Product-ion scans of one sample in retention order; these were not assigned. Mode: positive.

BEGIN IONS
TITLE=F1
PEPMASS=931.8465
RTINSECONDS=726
59.0629 25
195.0367 56
604.5406 124
631.5508 26
631.5671 61
632.5687 202
648.7350 121
649.7410 142
914.8381 34
931.8503 999
END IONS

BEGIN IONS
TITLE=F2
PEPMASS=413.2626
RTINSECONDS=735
148.8883 36
217.0199 35
219.0207 41
232.9816 325
250.9913 56
293.0041 360
301.1386 66
311.0124 90
353.0564 37
413.2651 999
END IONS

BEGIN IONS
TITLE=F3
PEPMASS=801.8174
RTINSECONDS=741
184.0727 51
264.2686 41
502.5321 224
503.5352 384
531.5679 31
532.5413 210
533.5457 428
565.6484 50
607.6957 33
801.8201 999
END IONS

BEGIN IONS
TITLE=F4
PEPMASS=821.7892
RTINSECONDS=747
59.0626 999
521.4547 177
522.4591 370
547.4722 185
548.4738 421
549.4859 475
550.4904 974
575.4999 99
576.5032 263
578.5164 109
END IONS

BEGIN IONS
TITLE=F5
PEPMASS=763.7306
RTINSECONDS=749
149.1337 19
184.0728 69
287.2736 29
301.2924 19
369.3522 391
395.3921 44
475.4486 73
578.5173 36
623.5717 23
763.7295 999
END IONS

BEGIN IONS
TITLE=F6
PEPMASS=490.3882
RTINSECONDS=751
83.0870 81
100.1124 728
195.0345 376
196.0393 131
237.0840 400
238.0862 414
296.1348 96
432.1115 105
473.3142 88
490.3863 999
END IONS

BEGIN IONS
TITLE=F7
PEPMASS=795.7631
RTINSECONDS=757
59.0630 975
369.3525 999
370.3576 856
383.3646 725
384.3740 490
521.4597 524
522.4663 774
523.4758 493
524.4861 999
550.4903 876
END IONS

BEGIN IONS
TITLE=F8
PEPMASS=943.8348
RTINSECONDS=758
59.0630 41
369.3474 18
515.3347 17
515.3556 11
553.3965 8
785.6976 10
785.7301 17
883.8705 12
926.6190 28
943.8444 999
END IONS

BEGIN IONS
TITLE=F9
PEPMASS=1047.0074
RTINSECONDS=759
605.5454 60
633.5793 125
661.6104 110
689.6400 39
717.6716 88
745.7017 66
747.7224 132
773.7336 78
775.7485 34
1047.0006 999
END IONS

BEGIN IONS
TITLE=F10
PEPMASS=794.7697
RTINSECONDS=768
287.2737 45
301.2879 107
369.3512 999
383.3663 718
521.4581 118
523.4671 98
549.4827 103
653.5513 44
777.7477 78
794.7643 696
END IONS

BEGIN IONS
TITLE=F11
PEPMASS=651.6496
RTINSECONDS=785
59.0630 128
217.0193 61
253.0866 53
259.0641 47
261.1061 94
261.1294 62
415.2163 104
457.3233 119
593.6085 68
651.6537 999
END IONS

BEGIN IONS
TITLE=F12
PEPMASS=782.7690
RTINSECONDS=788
369.3512 999
599.4999 43
723.4924 66
782.7731 230
END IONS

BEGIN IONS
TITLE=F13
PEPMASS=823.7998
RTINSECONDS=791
59.0627 293
523.4716 150
524.4744 268
549.4871 402
550.4896 999
551.5018 244
552.5047 481
577.5189 119
578.5231 337
763.5467 76
END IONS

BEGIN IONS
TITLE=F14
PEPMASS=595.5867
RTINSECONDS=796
59.0623 130
195.0349 11
282.2781 13
310.3069 18
401.1926 93
458.0076 10
488.0611 9
535.2224 18
537.5276 39
595.5859 999
END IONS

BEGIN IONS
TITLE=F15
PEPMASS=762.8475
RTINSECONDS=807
184.0724 167
356.3882 999
577.5184 53
762.8403 638
END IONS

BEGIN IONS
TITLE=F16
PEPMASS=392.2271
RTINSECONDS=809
113.0603 205
149.0233 999
150.0264 509
167.0332 119
263.0169 104
271.9398 247
286.8941 90
314.9247 81
331.9553 84
392.2263 295
END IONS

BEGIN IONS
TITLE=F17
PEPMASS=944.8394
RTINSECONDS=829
59.0620 47
782.5715 23
884.5972 12
944.8435 999
END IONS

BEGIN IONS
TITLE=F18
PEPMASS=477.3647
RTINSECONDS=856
59.0622 481
195.0351 512
217.0167 157
223.0259 140
241.1054 136
269.0361 154
283.2271 221
417.0558 345
460.2874 148
477.3711 999
END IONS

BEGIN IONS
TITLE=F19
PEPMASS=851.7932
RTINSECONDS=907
550.4913 47
551.5007 107
552.5063 191
577.5181 199
578.5214 399
580.5291 33
800.6281 46
816.6573 89
834.0106 33
851.7820 999
END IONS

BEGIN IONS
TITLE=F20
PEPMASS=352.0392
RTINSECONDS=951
146.8727 190
148.8893 242
195.0361 70
232.9827 999
250.9948 220
292.0173 70
293.0030 652
311.0127 122
352.0394 169
END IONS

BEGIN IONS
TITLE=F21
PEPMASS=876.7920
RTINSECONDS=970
575.5049 43
577.5176 574
603.5339 249
605.5479 59
876.7972 999
END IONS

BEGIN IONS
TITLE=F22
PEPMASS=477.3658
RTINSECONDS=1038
59.0621 929
195.0357 999
217.0155 430
269.0338 592
283.2193 409
345.0904 490
416.9785 425
417.0626 482
460.2647 432
460.2865 432
END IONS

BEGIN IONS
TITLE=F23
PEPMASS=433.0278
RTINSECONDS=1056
195.0356 203
217.0195 128
237.0813 106
238.0864 119
238.9995 999
239.0888 200
314.9845 109
345.0555 125
372.9433 121
433.0284 382
END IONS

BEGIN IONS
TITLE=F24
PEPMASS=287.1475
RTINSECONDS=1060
59.0623 200
106.9655 194
113.0600 554
116.9688 559
193.0032 234
227.0211 179
227.0394 202
270.2126 164
270.2791 245
287.1510 999
END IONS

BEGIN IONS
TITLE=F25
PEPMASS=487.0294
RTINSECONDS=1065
232.9842 201
250.9867 102
262.9804 133
322.8669 97
324.9030 170
339.0377 196
427.0113 999
443.0072 134
445.0231 282
487.0268 233
END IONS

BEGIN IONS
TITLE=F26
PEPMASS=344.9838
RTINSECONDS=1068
104.9925 251
180.9782 77
181.0150 252
199.0213 88
241.0729 47
262.9815 999
328.0822 166
344.9843 765
END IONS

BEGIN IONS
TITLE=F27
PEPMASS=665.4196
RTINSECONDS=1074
89.0600 33
133.0856 66
177.1119 49
221.1381 26
265.1644 11
353.2177 13
550.4879 101
648.3922 16
656.9048 175
665.4180 999
END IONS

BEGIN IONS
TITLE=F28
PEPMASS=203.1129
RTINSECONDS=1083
82.9990 813
101.0087 999
101.9523 121
125.0692 159
143.0193 388
143.0554 842
161.0675 253
167.0803 173
185.0942 282
203.1096 184
END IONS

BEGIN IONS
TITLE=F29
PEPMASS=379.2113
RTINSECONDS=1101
154.9339 126
172.9435 103
196.9428 116
214.9539 999
232.9636 107
256.9648 299
256.9992 127
258.9625 479
275.0127 88
319.0012 100
END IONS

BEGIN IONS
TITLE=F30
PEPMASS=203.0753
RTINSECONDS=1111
82.9985 826
101.0085 999
111.0046 109
125.0712 121
143.0180 201
143.0551 667
161.0665 204
167.0831 117
185.0911 123
203.0721 114
END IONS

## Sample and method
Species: Homo sapiens
Method: positive mode QTOF
Strain: HepG2
Material: cultured liver cells
Data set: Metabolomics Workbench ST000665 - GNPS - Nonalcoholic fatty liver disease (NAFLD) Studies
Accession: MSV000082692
